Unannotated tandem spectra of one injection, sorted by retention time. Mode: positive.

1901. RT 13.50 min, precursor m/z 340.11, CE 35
321.94,100
304.02,70
286.10,29
273.89,3
177.94,38

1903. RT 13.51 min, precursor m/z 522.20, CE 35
505.86,24
504.61,12
487.82,37
487.13,17
451.48,3
442.26,5
400.19,5
386.42,3
352.19,19
343.85,21
343.08,14
325.96,100
324.98,75
307.52,3
306.87,12
298.29,29
289.74,34
288.62,4
277.86,10
276.71,6
271.20,7
270.19,7
252.95,2
210.92,3
162.83,8
144.89,3

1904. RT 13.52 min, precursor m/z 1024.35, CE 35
879.69,100
814.51,39
807.11,45

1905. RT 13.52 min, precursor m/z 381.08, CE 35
363.15,32
346.31,4
345.16,5
336.19,3
332.96,3
326.14,4
320.97,3
308.68,3
301.12,34
297.33,3
243.10,3
219.01,100
200.98,71
175.06,43
115.91,6

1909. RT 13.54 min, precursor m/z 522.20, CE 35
505.89,9
505.03,4
487.58,74
486.04,9
433.03,5
403.85,3
360.81,2
352.09,8
343.82,11
342.90,7
325.93,100
324.96,54
308.16,4
307.20,4
298.32,8
296.30,2
289.94,17
288.99,8
277.51,2
272.19,4
253.07,4
180.16,4

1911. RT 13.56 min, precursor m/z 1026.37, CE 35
1025.98,89
582.06,100

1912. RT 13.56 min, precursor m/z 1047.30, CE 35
991.18,100
561.08,100

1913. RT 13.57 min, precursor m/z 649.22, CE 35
603.00,9
543.64,15
542.94,24
487.22,13
486.57,38
478.02,100
469.04,13
450.89,27
448.56,11
396.53,58
381.06,13
324.89,52
307.15,36
295.15,21
290.93,12
287.95,14
263.17,22
256.48,29
253.20,8
222.80,9
188.66,7

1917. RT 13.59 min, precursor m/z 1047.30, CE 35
1046.80,100

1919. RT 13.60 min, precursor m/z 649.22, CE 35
605.44,34
576.65,100
558.04,21
487.42,21
453.15,15
389.08,67

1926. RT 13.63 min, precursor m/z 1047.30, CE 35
1047.69,100
653.82,84
580.36,96
541.05,66

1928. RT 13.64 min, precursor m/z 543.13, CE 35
527.26,2
455.14,6
454.15,6
383.14,100
382.07,70
381.09,44
365.05,17
364.08,14
363.12,8

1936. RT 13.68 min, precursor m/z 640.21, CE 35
621.99,4
486.82,6
486.02,2
478.03,12
460.02,13
342.72,2
324.88,100
297.90,3
288.92,26
288.22,2
271.02,11
259.06,3
253.02,5
241.09,2
222.99,4

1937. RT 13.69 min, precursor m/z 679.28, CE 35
679.37,6
660.23,3
635.30,6
598.52,9
597.83,8
597.01,6
588.78,24
542.82,5
517.48,6
516.60,32
515.17,9
509.08,9
508.24,8
506.99,12
499.05,10
498.04,5
426.86,34
426.17,100
397.79,3
345.70,19
345.00,8
337.16,12
336.43,24
325.30,17
309.36,4
289.99,3
255.10,10
244.84,3

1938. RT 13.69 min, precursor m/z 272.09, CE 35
253.99,69
236.03,3
226.00,63
155.98,100
110.00,14

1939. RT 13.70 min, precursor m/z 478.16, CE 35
460.22,18
459.58,14
447.15,4
423.76,3
388.88,3
384.18,2
343.05,9
324.77,43
315.77,100
310.10,3
306.98,7
297.88,65
288.91,27
258.31,2
248.06,3
211.04,2
162.71,10
135.92,95

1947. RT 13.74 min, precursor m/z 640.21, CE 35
621.93,5
486.51,8
477.99,12
460.01,13
342.64,3
324.89,100
288.76,26
271.00,9
258.75,6
252.97,7
223.07,3

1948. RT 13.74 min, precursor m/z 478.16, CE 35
460.07,39
342.90,6
324.87,48
324.17,5
315.81,75
297.96,61
297.17,5
296.00,2
288.86,22
276.60,4
271.03,6
258.77,3
252.99,2
162.93,7
144.84,7
135.86,100

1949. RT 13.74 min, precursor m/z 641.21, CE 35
622.97,4
487.82,18
486.66,6
478.98,22
477.88,4
460.87,25
459.86,6
434.20,2
335.29,2
333.32,4
325.84,100
324.90,95
307.98,3
298.81,3
297.93,5
289.96,29
289.11,29
272.06,14
270.95,7
259.96,6
258.90,4
253.95,7
253.07,6
247.07,5
242.10,4
225.03,3
224.05,3
223.03,6

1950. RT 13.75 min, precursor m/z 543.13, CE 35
525.19,2
453.21,5
381.07,100
363.15,14

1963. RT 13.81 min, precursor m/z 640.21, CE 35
621.86,3
486.85,5
486.21,3
477.96,13
460.02,9
342.83,18
324.89,100
306.83,5
297.99,2
288.83,31
271.03,9
258.85,6
253.04,3
223.00,4

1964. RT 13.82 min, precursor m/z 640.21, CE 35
622.93,10
505.01,3
487.87,13
486.84,13
478.90,26
477.76,6
460.88,23
460.04,9
343.75,14
342.71,14
335.45,4
333.42,3
325.96,94
324.93,100
324.32,15
307.81,3
306.67,8
289.91,31
288.69,32
271.87,2
271.01,8
259.65,5
258.89,7
254.17,6
253.07,5
224.02,7
222.84,7

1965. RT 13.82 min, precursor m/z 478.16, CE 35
459.95,28
443.03,2
414.32,4
325.06,40
324.05,10
321.90,5
315.77,64
309.87,3
298.08,62
297.04,5
289.35,8
288.74,16
276.65,2
256.15,5
248.13,3
163.13,6
150.93,8
144.89,2
135.91,100

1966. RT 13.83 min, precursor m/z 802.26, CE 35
486.68,23
325.22,36
253.32,78
247.17,100

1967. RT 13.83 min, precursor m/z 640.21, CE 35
623.89,4
552.42,5
487.91,13
486.47,11
479.94,24
479.00,5
462.06,5
460.40,7
344.99,7
344.05,8
342.82,23
336.52,4
335.50,78
334.74,23
333.23,8
326.91,60
326.02,18
324.86,100
308.28,8
306.91,5
305.14,4
299.94,4
290.71,11
290.05,14
288.85,36
276.77,4
271.09,7
253.11,6

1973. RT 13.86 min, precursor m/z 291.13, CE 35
274.08,4
273.16,8
256.04,14
245.06,11
232.08,2
230.99,3
217.13,7
213.02,8
210.13,4
175.03,100
158.05,6
156.99,4
116.01,2

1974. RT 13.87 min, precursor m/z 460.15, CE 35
324.94,4
298.04,9
297.41,3
288.86,5
135.91,100

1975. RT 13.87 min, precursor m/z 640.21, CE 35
536.46,8
363.18,13
336.35,14
335.39,66
334.34,35
333.47,100
325.54,8
297.64,2
289.05,3
244.02,8

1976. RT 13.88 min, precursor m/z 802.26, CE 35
552.61,76
324.96,100

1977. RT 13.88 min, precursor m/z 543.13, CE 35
381.04,100

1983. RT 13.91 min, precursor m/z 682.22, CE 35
519.93,100
519.24,18
501.53,5
486.68,3
357.84,3
357.19,3
342.76,11
340.00,20
339.20,4
324.95,25
324.27,4
288.96,5

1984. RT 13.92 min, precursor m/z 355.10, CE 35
268.04,3
265.03,7
177.99,100
160.12,3
107.88,4

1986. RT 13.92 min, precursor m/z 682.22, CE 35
520.86,33
519.79,100
505.71,3
504.85,2
502.55,2
501.90,13
486.85,2
357.85,4
357.16,5
342.93,10
340.69,4
339.90,21
325.98,11
324.87,23
307.08,3
288.88,13
259.04,7
210.94,3

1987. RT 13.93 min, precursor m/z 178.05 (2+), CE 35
159.90,32
131.97,2
113.93,6
87.88,100

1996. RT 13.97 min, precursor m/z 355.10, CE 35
177.90,100
159.99,3

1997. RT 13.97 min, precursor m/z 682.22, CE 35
519.76,100
501.71,9
486.91,3
357.35,3
342.73,14
339.96,20
339.10,2
324.77,24
288.51,3
271.03,3

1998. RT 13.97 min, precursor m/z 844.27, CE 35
682.14,100
325.15,42

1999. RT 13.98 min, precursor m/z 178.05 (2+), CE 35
159.91,31
131.94,2
113.85,6
87.79,100

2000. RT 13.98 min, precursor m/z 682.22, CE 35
665.04,96
578.41,56
526.95,100
521.05,38
503.00,37
343.89,15

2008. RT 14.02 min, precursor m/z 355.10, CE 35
265.10,2
177.93,100
160.01,4

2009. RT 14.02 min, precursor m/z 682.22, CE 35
663.59,3
519.75,100
501.66,12
486.85,4
357.25,3
342.90,8
339.96,19
339.28,3
325.03,24
324.39,5
306.84,3
288.86,7

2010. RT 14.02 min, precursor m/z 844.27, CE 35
307.06,100

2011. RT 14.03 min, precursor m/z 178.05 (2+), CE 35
159.89,33
113.88,6
87.80,100

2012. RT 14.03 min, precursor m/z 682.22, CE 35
554.19,2
521.28,13
520.62,100
519.97,90
505.85,5
502.99,4
501.60,11
342.87,18
340.90,21
340.18,29
326.18,9
324.87,15
289.08,14
255.85,8
212.06,4
178.82,3

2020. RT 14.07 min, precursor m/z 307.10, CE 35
217.01,100
177.99,7

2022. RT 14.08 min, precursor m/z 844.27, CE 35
682.78,100
681.95,27
666.99,3
665.02,12
648.57,2
520.83,49
520.01,15
504.62,15
502.82,11
501.76,18
487.67,6
486.79,7
486.12,6
342.60,23
340.00,8
325.85,34
325.10,56
323.49,8
307.14,6
306.02,7
289.88,7
288.74,8
272.01,6
271.05,5
259.91,10

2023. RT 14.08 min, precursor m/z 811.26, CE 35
758.14,100
438.40,30

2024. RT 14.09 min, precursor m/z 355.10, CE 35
334.74,2
312.15,3
266.10,7
250.94,2
179.02,83
177.93,100
160.83,2
156.04,3
113.85,2

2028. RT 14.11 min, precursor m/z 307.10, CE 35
216.99,100
178.05,6

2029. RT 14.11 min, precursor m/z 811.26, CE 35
633.84,100

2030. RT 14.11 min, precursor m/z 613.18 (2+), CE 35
595.17,17
538.31,4
484.16,100
466.14,8
409.10,2
355.17,89

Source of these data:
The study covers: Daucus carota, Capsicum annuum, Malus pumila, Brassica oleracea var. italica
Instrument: LTQ-FT (Thermo Fisher Scientific)
This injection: organism: Allium cepa; isolate: KDRI2022_SE62_KP012; tissue: peeled bulb
Dataset: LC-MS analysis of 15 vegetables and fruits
